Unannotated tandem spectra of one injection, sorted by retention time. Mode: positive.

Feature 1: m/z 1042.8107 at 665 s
158.963 448
226.952 624
265.959 367
277.188 463
420.898 382
430.913 507
498.907 411
598.863 367
608.874 382
634.884 433
702.877 999
770.855 771
793.825 448
966.709 397

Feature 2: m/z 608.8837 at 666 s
129.988 268
135.003 253
147.063 179
158.964 276
179.106 179
200.954 999
225.125 194
226.954 248
265.967 256
283.301 194
300.056 174
336.927 268
353.143 168
606.455 179

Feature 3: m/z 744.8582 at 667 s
129.987 186
184.074 753
200.953 489
226.952 759
244.937 191
265.961 535
268.939 180
269.992 177
270.976 437
336.931 999
404.919 532
472.915 216
605.557 546
606.544 213

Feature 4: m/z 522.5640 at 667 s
155.105 98
158.966 166
172.110 91
211.098 117
254.285 91
264.270 113
270.279 122
298.775 94
298.912 143
403.316 129
412.682 127
520.417 117
520.584 483
522.563 999

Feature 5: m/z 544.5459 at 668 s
135.003 999
135.023 314
226.956 256
232.133 261
270.974 360
293.133 279
307.155 302
349.245 325
385.878 441
474.332 372
483.841 261
541.424 349
541.493 308
544.549 859

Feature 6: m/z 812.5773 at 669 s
150.129 999
151.131 223
184.072 191
200.951 209
226.954 447
265.959 408
266.969 173
270.982 154
336.934 400
469.930 246
472.907 278
474.939 134
746.517 183
810.578 177

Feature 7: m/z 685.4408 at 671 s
158.964 561
199.985 454
226.951 991
227.968 595
274.949 471
301.209 487
362.930 454
415.874 528
465.209 462
505.892 479
619.528 867
620.563 479
682.444 438
685.442 999

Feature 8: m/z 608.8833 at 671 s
158.967 175
197.077 165
200.952 999
226.951 243
265.960 253
266.176 163
266.963 250
270.979 423
320.329 163
336.931 263
343.227 168
493.533 152
510.441 152
606.450 165

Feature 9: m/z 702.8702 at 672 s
158.963 74
178.010 55
184.071 76
226.952 999
226.989 56
227.954 50
279.129 45
294.936 150
339.294 73
362.927 346
430.914 244
533.377 50
700.667 51
700.915 54

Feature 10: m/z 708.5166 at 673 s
226.955 176
348.922 45
495.270 155
510.549 45
551.331 500
552.334 94
567.785 47
607.395 773
608.398 360
609.398 51
663.459 999
664.458 659
665.456 76
665.478 49

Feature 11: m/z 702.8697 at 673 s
135.009 47
158.964 103
165.091 48
184.072 79
226.952 999
227.953 142
228.951 61
294.942 281
295.092 42
311.251 44
339.291 146
362.932 286
430.920 120
645.569 53

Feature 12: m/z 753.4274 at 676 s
135.003 73
135.058 83
155.011 87
226.951 150
298.982 83
362.932 89
401.948 77
587.549 139
619.805 79
685.441 999
686.441 512
687.455 117
710.396 79
750.541 74

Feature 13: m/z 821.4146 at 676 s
129.988 170
156.137 178
162.126 145
164.145 155
200.952 261
216.927 158
226.956 400
366.901 180
411.926 150
434.896 148
491.947 143
685.437 999
686.444 597
687.428 197

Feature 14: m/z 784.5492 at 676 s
122.097 999
123.095 113
124.087 147
158.963 87
183.092 154
184.071 173
226.954 238
362.934 119
492.556 63
607.398 67
608.399 115
663.466 163
664.453 91
685.445 96

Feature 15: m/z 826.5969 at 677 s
135.104 165
161.111 101
162.127 120
164.009 99
164.145 999
165.147 104
200.954 134
226.957 110
352.898 131
420.888 120
430.919 174
685.410 94
686.447 206
687.439 95

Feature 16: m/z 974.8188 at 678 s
158.965 259
200.948 198
226.951 999
310.136 265
311.151 211
362.929 396
430.915 597
474.952 204
488.873 230
498.904 511
566.899 460
628.611 255
634.892 306
685.442 322

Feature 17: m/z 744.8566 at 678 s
158.966 238
184.073 839
200.953 362
226.950 999
265.965 378
336.929 760
362.934 271
401.944 271
472.909 715
473.015 251
474.945 300
540.885 526
542.021 251
608.890 312

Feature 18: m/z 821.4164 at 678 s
135.005 553
157.135 302
161.108 279
184.070 428
198.959 321
226.949 841
227.965 325
265.961 358
362.934 418
367.906 339
434.886 288
685.439 999
686.429 613
687.439 316

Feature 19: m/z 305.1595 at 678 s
91.054 694
212.234 660
213.243 462
235.133 264
303.195 363
305.159 999

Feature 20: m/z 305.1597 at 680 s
91.055 347
92.057 361
131.084 319
144.899 42
177.146 298
212.238 262
213.242 659
221.100 390
305.156 999

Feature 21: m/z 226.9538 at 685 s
128.145 328
143.072 344
167.069 287
182.080 385
183.088 369
184.105 360
184.205 303
199.091 532
210.113 999
211.125 475
224.081 221
225.140 475

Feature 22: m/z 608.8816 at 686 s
129.994 192
158.965 161
200.954 999
226.953 195
265.966 310
269.978 150
270.980 415
284.270 147
301.060 161
336.933 155
379.292 161
404.928 150
606.347 158
606.431 169

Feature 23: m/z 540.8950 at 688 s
124.051 120
129.992 183
135.003 218
158.964 144
197.969 111
200.952 999
202.988 111
203.065 107
221.980 107
226.955 159
259.116 116
282.317 111
412.302 142
538.590 107

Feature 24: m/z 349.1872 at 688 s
150.130 364
184.070 270
229.042 371
233.096 243
263.207 250
313.324 290
347.165 412
349.183 999

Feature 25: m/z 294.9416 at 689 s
90.983 392
103.059 471
147.128 43
158.963 999
223.114 371
248.131 285
270.074 264
293.198 307

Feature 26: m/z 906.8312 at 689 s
226.955 734
294.940 183
362.928 377
364.942 147
430.916 999
431.928 167
437.197 120
488.871 135
498.912 390
566.892 334
676.856 126
695.865 126
772.804 122
839.640 131

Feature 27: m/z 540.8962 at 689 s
135.004 407
146.983 113
163.072 122
164.083 127
200.953 999
201.957 132
268.953 142
270.975 174
282.329 135
295.116 122
311.088 115
482.524 113
483.548 137
510.365 132

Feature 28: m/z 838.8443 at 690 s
90.975 111
158.961 155
226.954 832
239.089 109
294.938 261
362.931 930
363.937 130
364.931 156
430.915 999
431.915 149
498.900 314
514.880 144
566.894 186
836.693 122

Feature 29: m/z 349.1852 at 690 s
162.945 217
214.017 63
330.296 285
333.156 280
346.024 53
347.240 304
349.185 999

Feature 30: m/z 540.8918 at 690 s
129.988 430
135.001 333
140.961 157
158.964 276
191.025 145
192.105 165
200.953 999
211.098 174
230.924 148
266.293 154
282.321 276
520.531 148
538.261 148
538.600 179

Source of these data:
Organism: Homo sapiens
Mass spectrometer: maXis
Run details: extract: ethyl acetate then methanol; clinical group: cystic fibrosis; material: sputum; method: maXis qTOF, positive mode
Dataset: 4y longitudinal
Keywords: cystic fibrosis, sputum
Repository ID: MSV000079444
